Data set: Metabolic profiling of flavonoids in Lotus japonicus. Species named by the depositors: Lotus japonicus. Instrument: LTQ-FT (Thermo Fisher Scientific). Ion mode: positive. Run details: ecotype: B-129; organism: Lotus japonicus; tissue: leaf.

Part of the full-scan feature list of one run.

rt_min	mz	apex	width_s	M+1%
28.99	380.1135	1.1e4	16	-
28.99	1119.6841	9.1e3	14	-
29.03	969.2912	2.7e4	14	81
29.03	757.2701	1.9e4	28	73
29.03	378.6195	1.8e4	25	71
29.03	550.8414	1.5e4	21	82
29.03	1134.3906	1.3e4	16	-
29.03	757.1546	1.3e4	30	64
29.03	259.7363	1.2e4	18	-
29.03	374.5674	9.2e3	30	-
29.03	577.4014	8.5e3	23	-
29.07	377.0416	2.8e4	74	-
29.07	297.5837	2.2e4	14	37
29.07	767.7092	2.1e4	23	51
29.07	920.4701	2.0e4	14	-
29.07	216.5565	1.9e4	28	-
29.07	1404.5254	1.7e4	14	-
29.07	768.2215	1.6e4	18	-
29.07	760.2078	1.6e4	21	-
29.07	1404.3823	1.6e4	23	-
29.07	297.5809	1.5e4	14	55
29.07	216.5553	1.4e4	28	-
29.07	577.1509	1.0e4	18	-
29.07	781.1826	9.0e3	26	-
29.07	390.6058	6.3e3	26	-
29.07	253.0736	6.0e3	14	-
29.10	378.0304	2.4e4	29	-
29.10	973.3102	2.1e4	14	-
29.10	216.5574	1.9e4	16	-
29.10	756.7183	1.4e4	14	-
29.10	801.1838	1.3e4	21	-
29.10	379.0995	1.3e4	14	-
29.10	757.1455	1.1e4	30	72
29.10	765.2311	1.1e4	18	-
29.10	1154.2536	8.4e3	21	148
29.10	280.9191	8.2e3	221	-
29.10	811.1383	7.9e3	21	-
29.10	757.3163	7.7e3	18	-
29.10	757.1266	7.0e3	11	-
29.14	388.0973	1.5e4	18	-
29.14	757.2980	8.7e3	30	-
29.14	388.3436	7.4e3	21	-
29.18	1178.4089	2.0e4	12	-
29.18	1176.3935	1.9e4	35	51
29.18	784.6814	1.0e4	16	-
29.18	388.3483	9.4e3	28	-
29.18	210.0894	4.2e3	26	-
29.22	1189.0233	2.5e4	33	-
29.22	550.8548	1.6e4	18	-
29.22	550.8416	1.4e4	44	-
29.22	776.6738	1.4e4	33	75
29.22	841.1712	1.0e4	15	-
29.22	250.2094	1.0e4	48	-
29.22	1296.2905	6.1e3	9	-
29.26	556.2397	1.7e4	13	-
29.26	439.1133	1.3e4	16	-
29.26	518.6201	7.6e3	30	-
29.26	203.0950	6.2e3	15	-
29.26	815.2013	3.7e3	17	-
29.30	1123.6081	1.9e4	21	-
29.30	1334.3970	1.6e4	10	-
29.30	528.2780	1.1e4	15	-
29.30	210.0904	5.9e3	26	-
29.34	556.2027	1.5e4	14	-
29.38	294.2639	2.2e4	12	-
29.38	394.1500	1.4e4	31	-
29.38	611.1612	1.3e4	14	-
29.38	371.5992	6.6e3	14	-
29.43	432.2807	2.4e4	12	-
29.43	229.1790	1.4e4	12	-
29.43	371.6025	1.4e4	14	-
29.43	413.2077	1.4e4	12	-
29.43	540.9470	1.0e4	24	-
29.43	389.2174	9.9e3	14	-
29.43	405.7099	5.2e3	56	-
29.49	373.2223	2.4e4	11	-
29.49	391.2330	2.4e4	19	-
29.49	374.8998	1.3e4	60	-
29.49	224.1855	1.3e4	33	-
29.49	563.3444	8.9e3	12	-
29.49	270.1402	6.6e3	38	-
29.49	367.5666	6.3e3	19	-
29.49	1120.6866	5.7e3	47	-
29.49	559.3529	5.6e3	35	-
29.49	909.1956	5.1e3	20	-
29.53	408.2593	2.8e4	14	-
29.53	1146.7547	2.3e4	96	69
29.53	249.2040	1.5e4	19	-
29.53	405.4590	1.4e4	96	-
29.53	812.4204	1.0e4	45	-
29.53	669.2428	9.9e3	15	-
29.53	375.2273	9.2e3	54	-
29.53	1123.5477	5.4e3	80	-
29.58	1121.7336	1.0e4	32	-
29.58	280.9224	6.8e3	79	-
29.58	203.0953	6.3e3	18	-
29.58	1125.6125	5.9e3	27	-
29.62	924.2181	2.7e4	24	-
29.62	656.3130	1.3e4	29	-
29.62	302.7464	1.2e4	17	-
29.62	886.2154	1.1e4	12	-
29.62	280.9195	1.1e4	159	-
29.62	302.7495	8.8e3	29	-
29.68	443.1264	2.7e4	15	44
29.68	454.1172	2.6e4	18	77
29.68	845.2352	2.2e4	24	-
29.68	295.4219	1.5e4	12	-
29.68	1141.6583	1.4e4	115	-
29.68	295.4242	1.4e4	12	-
29.68	454.6276	1.3e4	17	-
29.68	1119.6837	1.3e4	54	-
29.68	302.7518	1.3e4	18	-
29.68	295.4192	1.1e4	12	-
29.68	454.6189	9.5e3	15	-
29.68	1101.6286	8.8e3	68	-
29.68	367.2344	6.7e3	181	-
29.68	281.1673	5.4e3	32	-
29.74	1092.4462	3.1e4	12	-
29.74	1099.2833	2.8e4	12	181
29.74	1092.6123	2.7e4	17	-
29.74	572.5082	2.5e4	12	-
29.74	294.2638	2.1e4	15	-
29.74	1319.1373	2.0e4	9	-
29.74	927.8057	1.8e4	18	-
29.74	928.3511	1.6e4	18	-
29.74	928.2066	1.6e4	15	-
29.74	1082.7364	1.4e4	21	110
29.74	936.2386	1.3e4	32	-
29.74	541.6390	1.3e4	12	-
29.74	541.5558	1.2e4	12	-
29.74	541.3887	9.7e3	17	-
29.74	1299.4693	8.2e3	12	-
29.74	551.3431	7.8e3	230	-
29.74	649.6691	7.5e3	22	-
29.78	1298.7282	3.0e4	17	-
29.78	1319.7402	2.4e4	15	-
29.78	936.3832	2.3e4	12	-
29.78	1092.7783	2.0e4	12	-
29.78	936.6689	2.0e4	15	-
29.78	943.2438	1.9e4	21	-
29.78	969.2524	1.9e4	11	-
29.78	1114.2873	1.8e4	22	-
29.78	954.9609	1.3e4	17	-
29.78	1310.9323	1.2e4	17	-
29.78	464.1910	1.2e4	12	-
29.78	541.4721	9.3e3	15	-
29.78	1139.6088	9.0e3	44	-
29.82	955.1031	2.2e4	11	-
29.82	955.3902	1.7e4	18	-
29.82	1130.7937	1.4e4	18	-
29.82	540.6126	1.3e4	38	-
29.82	1113.7859	1.2e4	17	167
29.82	818.4129	1.1e4	46	62
29.82	969.6817	8.7e3	14	-
29.87	1113.9537	2.5e4	17	-
29.87	969.3963	2.1e4	14	-
29.87	1092.1102	1.7e4	11	-
29.87	954.8172	1.6e4	14	-
29.87	405.2082	1.6e4	85	-
29.87	1336.5423	1.1e4	18	-
29.87	1123.5317	3.9e3	26	-
29.92	377.0417	2.5e4	32	-
29.92	294.2640	2.2e4	62	-
29.92	376.0327	2.1e4	31	-
29.92	892.2494	1.9e4	13	-
29.92	550.8411	1.2e4	17	-
29.92	1123.7801	7.0e3	60	-
29.92	559.3543	6.5e3	79	104
29.92	424.1611	5.8e3	22	-
29.92	252.2168	4.9e3	28	-
29.92	304.6465	3.2e3	20	-
29.96	895.2489	2.8e4	17	-
29.96	608.1958	2.1e4	17	-
29.96	465.1733	1.3e4	17	-
29.96	229.1410	6.3e3	89	-
29.96	562.3617	5.4e3	47	-
29.96	367.5694	4.1e3	47	-
30.05	540.1716	2.4e4	34	-
30.05	433.1133	2.3e4	17	-
30.05	414.6207	2.2e4	17	48
30.05	425.6120	1.1e4	17	-
30.05	414.6174	9.4e3	14	-
30.11	1289.3410	1.6e4	24	-
30.11	1289.7706	1.4e4	21	-
30.11	811.3964	9.5e3	136	-
30.16	892.2850	2.8e4	12	-
30.16	435.1480	1.7e4	12	-
30.16	1289.0527	1.1e4	17	-
30.16	290.1045	6.5e3	20	-
30.16	203.0927	6.3e3	195	-
30.16	203.0942	5.2e3	27	-
30.16	224.7350	4.3e3	35	-
30.20	379.1001	2.6e4	12	-
30.20	1289.4843	2.1e4	29	-
30.20	735.2111	2.1e4	12	-
30.20	374.1449	1.4e4	12	-
30.20	1128.4252	8.3e3	21	-
30.20	203.0952	6.1e3	26	-
30.25	224.1857	1.4e4	58	-
30.25	821.9081	1.3e4	29	-
